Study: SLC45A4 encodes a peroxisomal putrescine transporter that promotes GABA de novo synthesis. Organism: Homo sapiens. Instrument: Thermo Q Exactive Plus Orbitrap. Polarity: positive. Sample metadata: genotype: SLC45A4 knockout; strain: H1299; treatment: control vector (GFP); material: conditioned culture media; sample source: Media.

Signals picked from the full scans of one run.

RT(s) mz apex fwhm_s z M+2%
441 214.983 4.8e4 19 - -
441 591.938 1.2e5 3 - -
442 242.079 2.1e5 124 - -
442 574.912 7.5e4 3 - -
442 611.944 5.9e4 4 - -
442 287.100 5.1e4 34 - -
442 163.983 5.0e4 27 - -
442 207.018 5.0e4 25 - -
445 259.105 4.5e4 30 - -
446 330.958 8.4e4 11 - -
447 318.264 4.9e4 29 - -
447 296.171 4.5e4 11 - -
448 82.053 5.6e4 143 - -
448 574.912 5.5e4 2 - -
449 278.132 4.5e4 38 - -
449 147.132 2.5e5 5 - -
449 139.050 1.7e5 3 - -
449 188.035 1.2e5 13 - -
449 207.014 8.4e4 14 - -
449 268.984 7.7e4 11 - -
449 157.050 6.0e4 119 - -
449 246.976 6.0e4 12 - -
449 394.353 5.4e4 118 - -
449 342.239 5.1e4 60 - -
449 558.942 4.8e4 6 - -
450 253.045 8.7e4 42 - -
450 527.143 5.2e4 10 - -
450 386.239 4.9e4 3 - -
450 288.290 2.0e5 546 - -
450 371.048 1.1e5 11 - -
450 149.083 9.4e4 14 - -
450 252.171 8.7e4 16 - -
450 378.092 7.1e4 18 - -
450 264.145 4.9e4 104 - -
450 209.173 4.8e4 92 - -
450 214.988 4.5e4 9 - -
450 245.045 4.4e4 10 - -
450 362.226 2.3e5 122 - -
450 335.182 8.2e4 119 - -
450 379.032 7.7e4 10 - -
450 227.089 5.2e4 36 - -
450 539.173 5.0e4 7 - -
450 564.360 4.5e4 27 - -
450 672.409 4.4e4 3 - -
451 259.154 8.9e4 124 - -
451 349.066 7.2e4 10 - -
451 244.023 4.6e4 14 - -
451 354.114 1.6e5 9 - -
451 505.162 6.8e4 7 - -
451 252.189 6.5e4 541 - -
451 226.050 5.6e4 11 - -
451 208.134 4.7e4 35 - -
451 680.443 4.7e4 14 - -
451 152.032 2.6e5 11 - -
451 420.280 1.3e5 24 - -
451 131.047 1.1e5 9 - -
451 293.146 9.6e4 8 - -
451 331.093 8.9e4 8 - -
451 399.178 8.3e4 19 - -
451 574.912 5.7e4 2 - -
451 438.380 5.5e4 74 - -
451 353.075 5.1e4 10 - -
451 138.066 4.8e4 48 - -
451 605.086 4.8e4 5 - -
451 482.405 4.4e4 5 - -
452 205.130 2.6e5 10 - -
452 401.208 1.8e5 117 - -
452 315.128 1.6e5 7 - -
452 139.050 1.4e5 3 - -
452 459.017 1.3e5 11 - -
452 252.096 1.0e5 8 - -
452 203.223 1.0e5 19 - -
452 591.938 7.6e4 2 - -
452 129.066 6.7e4 19 - -
452 459.304 6.3e4 17 - -
452 309.218 5.4e4 120 - -
452 370.244 4.8e4 7 - -
452 187.031 4.5e4 6 - -
452 437.035 2.1e5 10 - -
452 415.053 5.1e4 7 - -
452 350.327 4.5e4 119 - -
453 359.092 2.2e5 14 - -
453 172.080 1.0e5 12 - -
453 540.331 6.7e4 28 - -
453 393.104 5.7e4 18 - -
453 261.131 5.5e4 105 - -
453 209.139 5.2e4 234 - -
453 373.043 4.6e4 8 - -
453 147.134 2.6e5 6 - -
453 263.018 7.9e4 15 - -
453 116.082 5.4e4 14 - -
454 146.118 1.3e5 12 - -
454 92.038 9.7e4 149 - -
454 170.056 8.4e4 13 - -
454 274.274 7.7e4 369 - -
454 174.113 5.4e4 9 - -
454 322.186 5.1e4 58 - -
454 119.086 5.0e4 34 - -
454 159.113 5.1e4 131 - -
454 342.213 4.7e4 13 - -
455 147.132 2.3e5 4 - -
455 591.938 5.9e4 2 - -
455 130.097 1.0e5 14 - -
455 574.912 5.6e4 1 - -
455 289.293 5.3e4 42 - -
455 213.023 4.6e4 16 - -
456 166.098 5.7e4 411 - -
456 650.396 5.4e4 27 - -
456 284.999 5.1e4 15 - -
456 333.022 5.6e4 17 - -
457 273.044 5.5e4 16 - -
457 140.057 5.6e4 27 - -
458 147.134 1.9e5 8 - -
459 139.050 1.5e5 7 - -
460 310.222 6.2e4 375 - -
460 131.056 4.5e4 6 - -
460 386.239 4.5e4 18 - -
463 150.014 6.0e4 11 - -
464 192.139 4.8e4 49 - -
465 225.149 7.1e4 9 - -
466 147.021 5.4e4 8 - -
468 168.077 5.4e4 27 - -
469 116.035 1.0e5 23 - -
470 591.938 5.6e4 1 - -
472 87.056 2.7e5 25 - -
473 276.950 7.7e4 21 - -
473 134.064 1.6e5 23 - -
474 214.984 9.3e4 44 - -
474 208.935 1.1e5 38 - -
475 591.938 5.3e4 4 - -
475 230.917 5.0e4 40 - -
475 574.912 4.7e4 1 - -
475 209.013 4.5e4 29 - -
476 186.953 5.6e4 56 - -
476 178.986 1.0e5 45 - -
477 207.018 1.0e5 40 - -
479 194.998 9.1e4 46 - -
479 280.092 4.6e4 8 - -
479 169.002 5.4e4 45 - -
479 160.062 4.7e4 86 - -
481 200.968 6.5e4 51 - -
483 163.983 5.1e4 45 - -
485 182.123 1.3e5 12 - -
485 385.091 8.7e4 98 - -
485 287.100 5.0e4 46 - -
486 269.016 1.3e5 112 - -
489 259.105 4.4e4 44 - -
491 591.939 6.9e4 3 - -
491 232.023 5.3e4 67 - -
491 574.912 4.9e4 3 - -
492 197.968 5.0e4 56 - -
494 366.140 5.6e4 115 - -
495 233.005 4.7e4 49 - -
496 165.113 6.8e4 565 - -
498 241.116 5.6e4 102 - -
498 481.317 4.9e4 19 - -
500 130.159 1.3e5 397 - -
500 650.396 6.1e4 33 - -
501 606.370 8.4e4 19 - -
501 584.357 7.6e4 25 2 -
501 628.383 6.1e4 24 2 -
502 395.239 4.5e4 48 - -
502 672.410 4.5e4 13 - -
503 203.934 1.3e5 103 - -
503 562.344 8.5e4 28 2 -
503 177.039 8.5e4 60 - -
503 322.213 5.4e4 28 - -
503 564.360 5.3e4 82 - -
504 110.072 1.1e5 146 - -
504 496.304 4.6e4 20 - -
506 319.040 1.0e5 9 - -
508 297.058 2.7e5 9 - -
508 275.110 5.0e4 93 - -
508 115.123 7.3e4 160 - -
508 185.165 5.8e4 151 - -
508 178.059 5.7e4 62 - -
508 473.302 5.1e4 12 - -
508 119.086 4.5e4 55 - -
510 248.170 6.2e4 76 - -
510 284.814 5.1e4 26 - -
512 111.056 2.7e5 193 - -
512 119.086 4.5e4 7 - -
514 163.907 5.1e4 98 - -
516 200.034 4.9e4 31 - -
518 250.025 7.6e4 139 - -
518 178.881 5.0e4 75 - -
519 158.137 2.2e5 128 - -
519 184.889 1.0e5 42 - -
519 206.078 5.1e4 72 - -
520 167.049 5.9e4 67 - -
521 205.143 4.5e4 70 - -
522 75.101 4.7e4 61 - -
522 134.118 5.2e4 80 - -
522 184.046 5.0e4 55 - -
524 152.203 1.3e5 59 - -
524 460.276 5.8e4 87 - -
524 203.223 1.1e5 40 - -
525 111.017 5.9e4 80 - -
525 214.007 1.3e5 8 - -
525 361.060 6.6e4 5 - -
